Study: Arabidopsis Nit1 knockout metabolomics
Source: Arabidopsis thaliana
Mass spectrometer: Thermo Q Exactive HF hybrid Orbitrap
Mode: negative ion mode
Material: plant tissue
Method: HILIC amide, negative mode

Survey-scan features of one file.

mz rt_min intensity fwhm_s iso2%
419.0470 8.12 2.5e5 8 -
209.0086 8.12 2.4e5 10 -
133.0188 8.13 9.7e5 3 -
133.0073 8.13 8.8e5 4 -
230.0432 8.13 6.5e5 3 -
259.0913 8.13 6.1e5 3 -
132.9865 8.13 5.3e5 8 -
204.0872 8.13 5.0e5 3 -
389.1303 8.13 4.2e5 3 -
186.0376 8.13 3.0e5 6 -
128.0342 8.14 1.9e6 8 -
320.0541 8.14 1.3e6 2 -
202.0352 8.14 1.3e6 5 -
89.0231 8.14 1.3e6 6 -
132.9843 8.14 1.0e6 4 -
160.0606 8.14 8.4e5 2 -
321.0587 8.14 8.1e5 4 -
72.9917 8.14 6.0e5 4 -
103.0025 8.14 5.9e5 4 -
347.0384 8.14 5.6e5 4 -
269.0703 8.14 4.9e5 5 -
72.0078 8.14 4.7e5 3 -
265.0389 8.14 4.6e5 5 -
133.0426 8.14 4.0e5 5 -
395.1196 8.14 3.6e5 3 -
271.0099 8.14 3.2e5 3 -
345.1041 8.14 2.9e5 4 -
289.0203 8.14 2.9e5 3 -
148.0321 8.14 2.8e5 4 -
351.1299 8.14 2.8e5 3 -
248.0233 8.14 2.8e5 3 -
307.0605 8.14 2.8e5 4 -
203.0280 8.14 2.6e5 5 -
235.0458 8.15 2.7e6 4 -
160.0243 8.15 2.1e6 2 -
370.0992 8.15 1.0e6 2 -
215.0228 8.15 7.7e5 3 -
272.0181 8.15 6.8e5 2 -
304.0342 8.15 4.8e5 2 -
203.1033 8.15 4.3e5 3 -
326.0731 8.15 3.8e5 2 -
204.0509 8.15 2.9e5 2 -
133.0397 8.15 6.5e5 4 -
286.0570 8.16 4.7e5 2 -
332.0835 8.16 2.5e5 3 -
101.0232 8.17 1.9e6 3 -
205.0349 8.17 6.9e5 2 -
319.0309 8.17 3.7e5 5 -
138.9696 8.18 3.8e6 2 -
243.0621 8.18 9.1e5 5 -
94.9796 8.18 7.7e5 2 -
377.0494 8.18 2.5e5 2 -
89.0231 8.20 7.9e5 3 -
146.9649 8.20 6.1e5 5 -
265.0566 8.20 3.5e5 2 -
245.0303 8.21 7.0e5 2 -
217.9915 8.21 5.3e5 6 -
132.0656 8.21 3.3e6 2 -
231.0985 8.21 1.2e6 3 -
210.0074 8.22 2.6e6 3 3
124.0062 8.22 1.3e6 3 -
166.0171 8.22 1.1e6 3 -
61.9870 8.23 4.0e6 2 -
344.0403 8.23 5.2e5 2 -
313.0989 8.23 2.6e5 5 -
160.0606 8.24 2.0e6 4 -
204.0509 8.24 3.8e5 3 -
128.0343 8.25 1.8e6 4 -
256.0827 8.25 5.5e5 3 -
188.0558 8.25 1.5e6 4 -
300.0727 8.25 6.6e5 3 29
271.0686 8.25 4.5e5 3 -
237.0074 8.25 3.3e5 8 -
122.0237 8.25 2.6e5 3 -
89.0231 8.26 2.1e6 2 -
128.0342 8.26 1.9e6 3 -
353.0364 8.26 1.7e6 6 -
202.0352 8.26 1.2e6 3 -
163.0240 8.26 7.3e5 4 -
220.0460 8.26 6.8e5 2 -
87.0075 8.26 6.2e5 3 -
224.0773 8.26 4.2e5 6 -
269.0702 8.26 4.0e5 2 -
339.0934 8.26 3.9e5 2 -
133.4351 8.26 3.4e5 2 -
375.1144 8.26 3.4e5 3 -
132.5918 8.26 3.3e5 3 -
308.9922 8.26 2.7e5 3 -
294.0445 8.26 2.6e5 4 -
331.0883 8.26 2.4e5 3 -
131.1585 8.26 2.4e5 3 -
255.0544 8.27 3.6e6 3 5
118.0498 8.27 3.4e6 2 -
207.0506 8.27 3.1e6 3 8
163.0603 8.27 2.6e6 3 -
146.9649 8.27 1.5e6 3 -
402.0891 8.27 1.2e6 2 -
175.0240 8.27 1.1e6 3 -
321.0828 8.27 9.2e5 7 -
237.0437 8.27 9.2e5 3 -
174.0401 8.27 9.1e5 3 -
112.9844 8.27 6.7e5 8 -
414.1047 8.27 4.6e5 2 -
75.0074 8.27 4.6e5 3 -
375.0906 8.27 4.6e5 4 -
265.0389 8.27 4.5e5 3 -
117.0181 8.27 4.1e5 3 -
239.0593 8.27 4.0e5 4 -
236.0887 8.27 3.7e5 2 -
96.9684 8.27 3.3e5 3 -
258.0708 8.27 2.8e5 2 -
154.9977 8.27 2.7e5 3 -
278.0518 8.27 2.5e5 3 -
193.0348 8.28 2.1e6 2 -
71.0125 8.28 2.0e6 3 -
312.0952 8.28 1.9e6 5 -
290.0883 8.28 1.7e6 3 -
131.0340 8.28 1.4e6 3 -
129.0183 8.28 9.7e5 4 -
335.0259 8.28 8.1e5 4 -
72.9917 8.28 8.0e5 3 -
291.0472 8.28 6.3e5 5 -
105.0181 8.28 6.1e5 3 -
232.9310 8.28 5.9e5 9 -
254.0154 8.28 5.2e5 3 -
241.0804 8.28 4.8e5 2 -
376.1095 8.28 4.7e5 2 -
245.0778 8.28 4.5e5 2 -
374.0943 8.28 4.1e5 2 -
248.9218 8.28 4.1e5 3 -
233.0236 8.28 3.8e5 2 -
131.0815 8.28 3.3e5 1 -
145.0608 8.28 2.8e5 3 -
317.0152 8.28 2.8e5 4 -
384.0786 8.28 2.6e5 2 -
133.4370 8.28 2.6e5 3 -
89.0231 8.28 2.1e6 2 -
515.2096 8.28 1.1e6 3 -
220.0645 8.28 3.4e5 2 -
245.1142 8.29 4.9e5 3 -
213.0780 8.29 2.9e5 3 -
607.1742 8.31 4.1e5 3 -
460.1675 8.31 3.0e5 3 -
551.1835 8.31 3.8e6 4 6
377.0858 8.31 3.5e6 4 39
491.1622 8.31 2.8e6 3 -
135.0287 8.31 2.2e6 9 -
521.1726 8.31 1.8e6 3 -
477.1485 8.31 1.7e6 3 -
187.9412 8.31 1.7e6 9 -
96.7783 8.31 1.6e6 3 -
453.1018 8.31 1.5e6 6 -
281.0879 8.31 1.2e6 2 -
533.1363 8.31 1.1e6 6 -
549.1677 8.31 8.6e5 3 -
515.1619 8.31 8.5e5 2 -
96.7803 8.31 7.8e5 3 -
101.0259 8.31 7.2e5 3 -
623.2046 8.31 6.5e5 2 -
455.1022 8.31 6.2e5 6 -
85.2769 8.31 6.0e5 2 -
729.2319 8.31 4.5e5 2 -
577.1629 8.31 4.0e5 5 -
101.0280 8.31 3.5e5 3 -
85.2786 8.31 2.9e5 3 -
471.0761 8.31 2.8e5 5 -
513.1461 8.31 2.5e5 4 -
431.1042 8.32 4.7e5 4 -
229.9369 8.32 3.7e5 8 -
505.1776 8.32 3.4e5 3 -
75.9144 8.32 3.2e5 2 -
261.0728 8.32 2.7e5 4 -
583.1287 8.32 2.5e5 2 -
415.1098 8.32 2.5e5 3 -
663.2004 8.33 8.9e5 4 -
311.0986 8.34 1.6e6 3 -
502.1783 8.34 1.6e6 2 -
524.1598 8.34 2.9e5 2 -
160.0606 8.35 2.4e6 3 -
588.1554 8.35 8.6e5 2 -
439.0861 8.35 3.6e5 3 -
604.1291 8.35 3.1e5 2 -
632.2052 8.35 2.7e5 4 -
61.9870 8.36 3.9e6 2 -
345.0827 8.36 1.0e6 2 -
192.0693 8.36 6.8e5 2 -
731.1899 8.36 3.1e5 2 -
385.0990 8.36 2.7e5 3 -
389.0724 8.36 2.5e5 2 -
226.0388 8.37 7.2e5 3 -
313.1142 8.39 3.9e6 3 3
359.1198 8.39 2.5e6 3 4
174.0400 8.39 7.9e5 3 -
538.1782 8.39 6.2e5 3 -
479.1622 8.39 5.7e5 4 -
447.1359 8.39 5.1e5 3 -
132.9862 8.39 3.6e5 3 -
349.0908 8.39 3.1e5 3 -
523.1885 8.39 2.9e5 3 -
531.2048 8.40 1.2e6 3 6
